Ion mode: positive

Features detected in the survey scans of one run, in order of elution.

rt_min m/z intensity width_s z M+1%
12.23 515.332 4.2e1 4 - -
12.23 523.244 3.2e1 6 - -
12.23 284.903 3.2e1 5 - -
12.24 849.433 4.1e1 11 - -
12.24 616.407 3.9e1 12 - -
12.25 688.259 5.9e1 23 - -
12.25 643.243 3.2e1 6 - -
12.27 427.703 3.8e1 13 - -
12.27 428.201 3.7e1 7 - -
12.27 522.745 3.5e1 9 - -
12.28 686.239 3.6e1 3 - -
12.29 177.053 7.1e1 45 - -
12.30 397.379 6.0e1 15 - -
12.30 709.234 4.5e1 7 - -
12.30 496.333 8.5e1 15 - -
12.30 645.426 5.3e1 4 - -
12.30 154.966 4.5e1 38 - -
12.30 642.250 4.3e1 5 - -
12.31 184.984 1.3e2 238 - -
12.31 686.255 3.9e1 11 - -
12.31 598.406 3.2e1 10 - -
12.32 276.049 7.3e1 31 - -
12.32 277.175 5.7e1 5 - -
12.32 935.348 4.4e1 5 - -
12.32 469.269 3.9e1 11 - -
12.32 223.986 3.8e1 23 - -
12.32 475.294 3.8e1 4 - -
12.33 613.410 1.2e2 12 1 43
12.33 687.263 8.1e1 7 - -
12.33 501.339 4.3e1 9 - -
12.33 441.694 3.7e1 9 - -
12.33 629.396 3.3e1 15 - -
12.33 133.975 3.3e1 37 - -
12.34 205.083 5.0e1 5 - -
12.35 186.980 5.1e1 12 - -
12.35 670.261 4.3e1 20 - -
12.35 114.956 3.6e1 13 - -
12.35 141.984 3.4e1 6 - -
12.36 707.233 1.0e2 13 - -
12.36 645.423 5.7e1 6 - -
12.36 599.408 4.4e1 14 - -
12.36 381.077 3.5e1 4 - -
12.36 847.454 3.3e1 9 - -
12.36 278.049 3.2e1 4 - -
12.37 441.199 8.1e1 16 2 54
12.38 705.263 1.1e2 22 - -
12.38 691.231 1.1e2 15 - -
12.38 672.270 9.2e1 22 - -
12.39 676.226 9.3e1 8 1 60
12.39 631.405 4.6e1 11 1 58
12.39 642.266 4.1e1 4 - -
12.40 690.255 1.0e2 5 - -
12.40 615.409 6.2e1 9 - -
12.40 775.458 5.0e1 7 - -
12.40 515.330 4.1e1 6 1 53
12.41 671.263 1.3e2 17 - -
12.41 595.392 4.4e1 8 - -
12.41 791.451 3.2e1 11 - -
12.42 397.373 4.7e1 5 - -
12.43 707.244 1.0e2 11 - -
12.43 723.243 5.2e1 3 - -
12.43 706.260 4.5e1 3 - -
12.43 425.183 4.4e1 7 - -
12.43 728.279 4.1e1 7 - -
12.43 108.514 3.6e1 22 - -
12.43 381.083 3.3e1 5 - -
12.44 656.274 1.1e2 24 - -
12.44 721.237 9.1e1 12 - -
12.44 703.259 7.2e1 4 - -
12.44 757.450 4.4e1 10 - -
12.44 654.255 4.2e1 10 - -
12.44 142.988 3.8e1 6 - -
12.44 112.514 3.4e1 5 - -
12.45 442.197 4.7e1 4 2 54
12.46 660.227 6.7e1 18 - -
12.46 186.979 6.3e1 21 - -
12.47 687.261 8.5e1 7 - -
12.47 140.994 7.9e1 16 - -
12.47 722.239 4.7e1 5 - -
12.47 725.243 3.7e1 5 - -
12.47 703.245 6.2e1 7 - -
12.47 245.876 5.3e1 17 - -
12.47 739.242 4.4e1 3 - -
12.47 595.257 3.7e1 15 - -
12.48 656.275 1.1e2 45 - -
12.49 101.966 6.5e1 117 - -
12.49 597.400 3.8e1 10 - -
12.49 515.325 3.5e1 5 - -
12.49 284.907 3.5e1 11 - -
12.51 849.437 3.5e1 4 - -
12.52 676.219 8.0e1 4 1 61
12.52 441.201 6.5e1 7 - -
12.52 692.225 5.1e1 10 1 68
12.52 719.235 4.5e1 7 1 57
12.52 661.237 3.3e1 5 - -
12.52 690.247 9.6e1 3 - -
12.52 669.253 6.4e1 13 - -
12.53 704.257 4.5e1 11 - -
12.53 709.237 4.5e1 12 - -
12.53 717.253 4.1e1 5 - -
